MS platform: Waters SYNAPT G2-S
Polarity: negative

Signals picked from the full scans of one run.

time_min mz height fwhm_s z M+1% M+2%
7.79 194.082 2.1e3 3 - - -
7.79 422.979 6.2e2 17 1 32 -
7.79 287.222 5.2e2 8 - - -
7.82 199.996 2.8e3 100 - - -
7.84 438.954 5.6e2 62 - - -
7.90 954.434 6.0e2 29 - - -
7.92 378.009 3.3e2 18 - - -
7.95 499.217 6.4e2 8 1 24 -
8.01 200.997 3.5e2 7 - - -
8.02 265.147 9.8e2 39 - - -
8.02 285.207 7.3e2 6 - - -
8.04 313.237 9.2e2 6 - - -
8.04 371.241 3.5e2 3 - - -
8.04 451.194 3.4e2 7 - - -
8.06 309.172 4.6e2 23 - - -
8.09 794.395 1.0e3 24 - - -
8.09 953.430 9.5e2 44 - - -
8.09 200.995 4.5e2 12 - - -
8.12 499.712 4.5e2 5 - - -
8.12 311.166 3.8e2 10 - - -
8.15 371.242 3.2e3 3 - - -
8.15 315.252 1.1e3 4 1 23 -
8.15 327.216 3.3e2 12 - - -
8.17 791.389 4.8e2 9 - - -
8.19 271.063 1.6e3 3 - - -
8.22 271.228 6.7e2 6 - - -
8.24 792.380 4.8e2 25 - - -
8.29 200.499 3.8e2 9 - - -
8.30 178.051 5.0e2 21 - - -
8.34 815.373 4.2e2 15 - - -
8.35 283.080 1.0e3 4 - - -
8.35 777.367 3.6e2 9 - - -
8.42 422.325 2.8e3 4 - - -
8.45 492.351 1.3e3 6 - - -
8.45 420.171 4.4e2 13 1 28 -
8.47 373.164 2.8e3 18 - - -
8.47 795.401 3.9e2 20 - - -
8.49 381.112 5.9e2 4 - - -
8.50 285.243 8.8e2 4 - - -
8.50 423.167 5.1e2 13 - - -
8.52 457.087 8.4e2 17 - - -
8.52 409.141 3.4e2 33 - - -
8.52 815.367 3.3e2 5 - - -
8.54 419.168 9.7e2 28 - - -
8.55 313.237 1.9e3 4 - - -
8.55 309.173 4.8e2 22 - - -
8.57 371.241 1.8e3 4 1 24 -
8.57 456.086 1.7e3 22 - - -
8.57 374.166 9.9e2 26 - - -
8.57 315.252 9.8e2 4 - - -
8.57 343.248 8.9e2 3 - - -
8.59 297.243 8.4e2 8 - - -
8.59 439.228 3.9e2 5 - - -
8.59 954.442 3.6e2 6 - - -
8.65 793.393 2.6e3 63 1 44 -
8.65 271.227 6.3e2 5 - - -
8.65 815.376 4.0e2 31 - - -
8.67 355.248 5.3e2 6 - - -
8.69 791.378 9.8e2 50 - - -
8.69 595.287 9.0e2 10 - - -
8.70 269.211 5.6e2 11 - - -
8.72 118.925 4.8e2 10 - - -
8.74 596.287 3.9e2 27 1 33 -
8.77 271.228 9.4e2 6 - - -
8.79 311.200 1.4e3 8 - - -
8.79 325.183 5.3e2 47 - - -
8.79 415.269 3.8e2 9 - - -
8.83 595.283 1.2e3 49 - - -
8.83 367.244 6.7e2 5 - - -
8.83 295.227 4.4e2 8 - - -
8.85 299.095 4.1e3 4 - - -
8.87 499.216 4.1e2 20 - - -
8.92 299.258 9.0e3 3 1 21 -
8.92 571.284 1.8e3 16 1 32 -
8.92 367.245 9.6e2 7 - - -
8.92 399.180 6.9e2 6 - - -
8.92 264.160 5.4e2 11 - - -
8.94 249.150 1.1e3 5 - - -
8.95 301.156 1.1e3 19 1 23 -
8.95 269.211 6.4e2 5 - - -
9.02 325.111 1.3e3 5 - - -
9.02 452.204 5.3e2 7 - - -
9.03 293.178 6.9e2 46 - - -
9.05 171.947 5.1e2 32 - - -
9.05 313.273 3.8e2 7 - - -
9.07 792.384 3.8e2 13 - - -
9.09 311.201 1.5e4 4 - - -
9.09 297.243 1.1e3 20 1 27 -
9.09 452.200 6.4e2 10 - - -
9.09 473.180 5.2e2 20 - - -
9.10 437.219 4.8e2 18 - - -
9.10 425.162 4.3e2 7 - - -
9.12 269.211 7.1e2 5 - - -
9.12 309.145 6.8e2 8 - - -
9.12 257.211 4.7e2 6 - - -
9.14 313.110 1.8e3 4 - - -
9.14 293.181 5.0e2 8 - - -
9.18 451.198 2.5e3 20 1 25 -
9.18 193.087 4.5e2 7 - - -
9.20 271.228 9.8e2 9 - - -
9.23 451.340 9.4e2 3 - - -
9.23 429.284 7.3e2 4 1 21 -
9.29 449.308 8.5e2 4 - - -
9.29 498.927 5.4e2 9 - - -
9.30 339.125 3.0e3 4 1 30 -
9.30 283.264 3.9e2 19 - - -
9.32 118.924 7.0e2 12 - - -
9.32 180.973 5.7e2 50 - - -
9.34 309.146 4.6e2 7 - - -
9.37 597.298 4.1e2 26 - - -
9.38 299.258 2.2e3 8 - - -
9.38 427.177 2.1e3 8 1 32 -
9.40 271.227 4.3e3 6 - - -
9.40 112.986 1.7e3 61 - - -
9.40 316.947 7.4e2 43 - - -
9.40 435.311 6.0e2 8 - - -
9.40 437.325 3.9e2 10 - - -
9.42 327.126 4.7e4 3 1 24 5
9.42 325.131 1.6e3 3 - - -
9.42 227.201 9.0e2 7 - - -
9.42 200.986 8.3e2 53 - - -
9.42 355.120 7.9e2 5 - - -
9.42 457.317 3.5e2 11 - - -
9.43 377.271 7.9e2 33 - - -
9.43 409.240 4.7e2 14 - - -
9.43 435.202 4.4e2 6 - - -
9.43 300.261 4.2e2 10 - - -
9.45 552.249 4.8e2 11 - - -
9.47 443.298 4.3e2 14 - - -
9.49 481.423 3.8e2 15 - - -
9.50 213.015 3.8e2 29 - - -
9.52 491.354 4.9e2 8 - - -
9.55 353.141 5.2e4 5 1 22 -
9.55 253.217 2.4e3 4 - - -
9.55 551.244 1.3e3 25 1 54 -
9.55 321.205 1.3e3 9 - - -
9.55 285.115 1.1e3 15 1 19 -
9.55 381.136 8.3e2 6 - - -
9.55 400.907 3.3e2 51 - - -
9.57 351.147 7.7e2 8 - - -
9.57 209.079 3.5e2 44 - - -
9.58 178.051 5.7e2 32 - - -
9.58 409.235 4.4e2 25 - - -
9.58 321.207 3.4e2 24 - - -
9.60 341.141 2.1e4 4 1 23 6
9.60 379.156 5.8e3 4 1 36 -
9.60 435.203 7.6e2 12 1 39 -
9.60 367.158 3.4e2 13 - - -
9.60 144.045 3.4e2 6 - - -
9.62 367.263 1.8e3 3 - - -
9.63 585.361 4.2e2 14 - - -
9.63 382.175 3.4e2 8 - - -
9.63 384.932 3.3e2 6 - - -
9.65 483.269 5.7e2 19 - - -
9.65 264.934 4.6e2 32 - - -
9.65 443.299 3.5e2 4 - - -
9.65 349.001 3.3e2 24 - - -
9.67 433.328 1.4e3 3 - - -
9.69 341.141 3.4e4 5 1 24 5
9.69 339.147 1.1e3 6 - - -
9.69 369.137 6.8e2 7 - - -
9.69 339.197 4.1e2 8 - - -
9.69 772.517 3.3e2 8 - - -
9.70 369.172 1.1e3 22 - - -
9.70 457.313 6.7e2 7 - - -
9.70 370.174 6.7e2 7 - - -
9.70 157.012 4.7e2 45 - - -
9.70 102.957 3.7e2 23 - - -
9.73 379.156 5.5e3 5 1 28 -
9.73 279.232 9.5e2 8 - - -
9.73 437.219 7.5e2 16 - - -
9.73 379.267 7.5e2 32 - - -
9.73 453.265 4.4e2 7 - - -
9.75 438.954 5.0e2 30 - - -
9.75 491.358 4.9e2 11 - - -
9.75 332.921 4.5e2 42 - - -
9.75 299.095 3.9e2 19 - - -
9.77 369.157 4.7e2 8 - - -
9.78 235.101 3.3e2 20 - - -
9.82 367.156 6.6e3 9 1 37 -
9.83 433.234 9.4e2 19 - - -
9.83 357.154 5.0e2 8 - - -
9.85 118.926 6.0e2 11 - - -
9.87 431.190 1.2e3 18 1 45 -
9.89 129.976 4.7e2 9 - - -
9.89 121.029 4.7e2 24 - - -
9.89 274.885 4.7e2 56 - - -
9.89 613.393 4.5e2 5 - - -
9.89 485.345 4.4e2 12 - - -
9.89 571.286 4.4e2 32 - - -
9.91 377.271 5.9e2 10 1 29 -
9.97 323.219 9.0e2 8 - - -
9.97 299.258 4.4e2 5 - - -
9.98 355.157 1.4e5 4 1 22 5
9.98 353.163 4.9e3 4 1 18 -
9.98 255.233 3.3e3 4 - - -
9.98 383.152 1.9e3 4 1 37 -
9.98 323.221 9.4e2 5 - - -
10.00 385.190 5.4e2 25 - - -
10.02 117.929 1.2e3 62 - - -
10.02 499.360 1.0e3 4 - - -
10.03 379.177 1.3e3 6 - - -
10.03 309.100 8.5e2 25 - - -
10.03 149.995 3.8e2 5 - - -
10.05 381.172 3.5e4 5 1 26 -
10.05 281.248 1.8e3 7 - - -
10.07 194.906 1.0e3 71 - - -
10.07 426.833 3.3e2 11 - - -
10.10 358.845 3.4e2 29 - - -
10.11 116.929 6.5e3 94 - - -
10.11 216.854 1.8e3 41 - - -
10.11 114.934 4.1e2 11 - - -
10.13 306.823 4.1e2 28 - - -
10.15 200.859 2.0e3 63 - - -
10.17 201.859 4.4e2 56 - - -
10.18 369.172 8.8e3 4 1 30 8
10.18 407.187 1.6e3 5 - - -
10.18 495.312 4.1e2 12 - - -
10.20 217.854 5.2e2 36 - - -
10.20 215.991 3.3e2 16 - - -
10.22 238.836 9.1e2 42 1 24 -
10.22 118.925 8.0e2 9 - - -
10.22 433.186 7.8e2 52 1 41 -
10.22 272.820 3.6e2 20 - - -
10.22 101.934 3.4e2 14 - - -
10.23 136.892 8.0e2 45 - - -
10.23 433.331 5.4e2 8 - - -
10.23 311.170 3.9e2 7 - - -
10.23 338.760 3.3e2 22 - - -
10.28 144.923 1.4e3 55 - - -
10.28 199.851 5.5e2 57 - - -
10.28 187.097 4.3e2 13 - - -
10.31 369.172 5.0e3 4 1 38 -
10.31 256.846 4.6e2 32 - - -
10.35 669.453 9.9e2 5 - - -
10.35 267.153 7.3e2 12 - - -
10.35 382.170 6.9e2 10 - - -
10.35 222.841 5.6e2 27 - - -
10.35 323.106 4.0e2 14 - - -
10.37 405.064 8.6e2 13 1 34 -
10.37 433.204 5.5e2 6 - - -
10.37 395.188 4.8e2 6 1 31 -
10.38 433.058 4.6e2 11 - - -
10.38 421.037 4.3e2 9 - - -
10.40 265.147 6.7e4 12 1 11 4
10.40 333.134 2.1e3 10 1 20 -
10.40 100.934 1.8e3 135 - - -
10.40 365.071 1.1e3 13 1 27 -
10.42 350.124 4.7e2 11 - - -
10.42 146.966 3.4e2 34 - - -
10.43 307.158 4.5e2 10 - - -
10.43 233.973 3.9e2 20 - - -
10.46 134.895 2.4e3 107 - - -
10.48 283.265 4.1e2 11 - - -
10.51 862.590 5.9e2 19 1 79 28
10.51 838.584 4.4e2 5 - - -
10.53 836.573 3.0e3 28 - - -
10.53 244.975 5.5e2 36 - - -
10.57 776.552 8.0e2 17 - - -
10.60 837.577 1.6e3 28 - - -
10.60 467.281 3.3e2 8 - - -
10.62 369.299 7.2e2 5 - - -
10.62 904.552 4.2e2 8 - - -
10.65 207.994 5.2e2 14 - - -
10.65 777.561 3.7e2 12 - - -
10.66 527.391 4.6e2 7 - - -
10.68 383.188 8.3e4 4 1 24 5
10.68 381.194 3.1e3 4 - - -
10.68 283.264 2.6e3 4 - - -
10.68 411.182 7.1e2 4 - - -
10.68 453.393 5.6e2 7 1 39 -
10.70 409.309 5.8e3 4 1 30 -
10.70 422.984 6.1e2 4 - - -
10.70 838.578 4.2e2 34 - - -
10.71 309.173 2.7e4 11 1 14 -
10.71 297.152 4.2e3 15 1 21 4
10.71 168.989 4.3e2 43 - - -
10.71 409.098 4.1e2 13 1 42 -
10.71 449.090 3.5e2 11 - - -
10.73 279.163 7.2e3 13 1 14 5
10.73 377.160 1.0e3 11 - - -
10.77 347.150 3.7e2 5 - - -
10.78 385.185 3.3e2 14 - - -
10.83 904.562 3.4e2 33 1 64 -
10.88 383.314 6.7e2 4 - - -
10.91 353.199 1.5e4 9 1 17 6
10.91 421.186 6.9e2 13 - - -
10.91 117.929 6.0e2 25 - - -
10.93 599.314 3.9e2 13 - - -
11.01 144.924 1.2e3 25 - - -
11.01 505.185 5.2e2 10 - - -
11.01 479.183 4.2e2 7 - - -
11.03 421.225 4.3e4 8 1 19 6
11.03 397.225 7.6e3 10 1 19 7
11.03 467.281 9.4e2 8 - - -
11.03 521.148 9.2e2 10 1 47 -
11.03 468.284 6.5e2 8 - - -
11.03 589.133 4.1e2 8 - - -
11.03 411.092 4.0e2 22 - - -
11.05 323.189 1.9e3 11 - - -
11.05 489.211 1.7e3 10 1 28 -
11.05 465.211 4.7e2 7 - - -
11.05 183.012 4.2e2 9 - - -
11.05 557.198 4.1e2 9 - - -
11.06 697.483 4.9e2 4 - - -
11.06 218.986 3.5e2 15 - - -
11.08 378.155 4.6e2 8 - - -
11.10 293.179 6.4e4 11 1 12 5
11.10 441.251 4.0e3 10 1 22 8
11.10 361.165 2.2e3 12 - - -
11.10 351.137 4.1e2 13 - - -
11.10 461.089 3.6e2 9 - - -
11.10 324.191 3.5e2 11 - - -
11.11 311.168 1.4e4 18 1 21 7
11.11 393.103 7.4e2 11 1 24 -
11.13 433.096 5.4e2 14 - - -
11.13 377.139 5.0e2 9 - - -
11.15 379.155 1.0e3 18 1 26 -
11.15 617.352 3.4e2 12 - - -
11.17 485.276 2.5e3 8 1 20 7
11.17 486.276 6.2e2 11 1 27 -
11.19 529.301 1.6e3 10 1 21 -
11.19 128.928 6.1e2 21 - - -
11.19 573.327 5.7e2 10 1 38 -
11.25 368.217 3.4e2 5 - - -
11.30 207.995 3.9e2 7 - - -
11.31 367.215 1.4e3 11 - - -
11.31 200.995 6.3e2 11 - - -
11.39 255.234 3.7e2 13 - - -
11.43 411.240 9.5e2 11 1 38 -
11.45 337.204 1.1e4 11 1 19 -
11.45 207.994 6.0e2 29 - - -
11.48 307.194 1.8e3 17 1 26 -
11.48 397.330 1.6e3 5 - - -
11.48 405.191 8.5e2 9 - - -
11.48 497.255 5.8e2 3 - - -
11.50 667.509 7.5e2 8 - - -
11.50 425.106 3.3e2 19 - - -
11.51 282.992 3.4e2 24 - - -
11.53 325.183 1.7e4 20 1 19 5
11.53 383.141 4.2e2 14 - - -
11.53 455.266 4.0e2 15 - - -
11.56 193.087 4.8e2 19 - - -
11.58 393.169 1.0e3 22 1 26 -
11.61 411.219 1.2e3 5 - - -
11.68 118.925 5.2e2 13 - - -
11.70 271.065 3.3e2 47 - - -
11.74 381.230 3.9e3 12 1 22 9
11.81 337.035 4.2e2 9 - - -
11.85 349.204 5.9e2 22 - - -
11.86 411.345 6.1e2 8 - - -
11.86 213.015 3.4e2 18 - - -
11.88 837.580 3.3e2 17 - - -
11.90 425.255 1.6e3 13 1 28 10
11.93 321.209 3.1e3 15 1 20 -
11.93 351.220 5.7e2 15 - - -
11.93 233.973 4.6e2 6 - - -
11.94 481.296 6.7e2 10 - - -
11.94 238.835 4.3e2 15 - - -
11.96 391.224 5.7e2 51 - - -
11.96 381.372 3.4e2 8 - - -
11.98 258.991 1.1e3 138 - - -
12.03 407.186 3.8e2 8 - - -
12.03 411.346 3.4e2 5 - - -
12.05 469.280 9.6e2 10 1 31 -
12.11 339.199 4.8e3 27 1 22 9
12.11 128.929 4.7e2 13 - - -
12.11 423.982 3.8e2 71 - - -
12.11 424.977 3.3e2 4 - - -
12.14 200.998 5.0e2 11 - - -
12.16 513.305 3.6e2 11 - - -
12.18 157.012 4.9e2 36 - - -
12.18 681.526 3.8e2 13 - - -
12.18 723.567 3.4e2 11 - - -
12.21 339.126 3.3e2 15 - - -
12.25 395.245 5.0e2 11 - - -
12.25 367.157 3.6e2 24 - - -
12.25 335.224 3.6e2 23 - - -
12.29 438.977 4.0e2 14 - - -
12.29 384.932 3.5e2 8 - - -
12.34 354.145 4.0e2 6 - - -
12.38 381.230 4.0e2 28 - - -
12.43 365.235 7.4e2 16 - - -
12.43 481.297 4.6e2 7 - - -
12.43 382.175 3.7e2 19 - - -
12.47 640.618 4.3e2 11 - - -
12.47 209.079 3.7e2 24 - - -
12.47 491.356 3.7e2 10 - - -
12.47 641.626 3.3e2 9 - - -
12.49 332.920 5.4e2 16 - - -
12.51 468.894 3.7e2 19 - - -
12.51 257.048 3.4e2 39 - - -
12.53 178.051 4.7e2 25 - - -
12.53 322.042 4.2e2 10 - - -
12.61 341.141 6.7e2 49 - - -
12.66 128.928 4.3e2 34 - - -
12.68 340.202 3.3e2 8 - - -
12.69 425.362 1.7e3 5 1 39 -
12.69 384.933 3.5e2 10 - - -
12.71 215.002 4.3e2 24 - - -
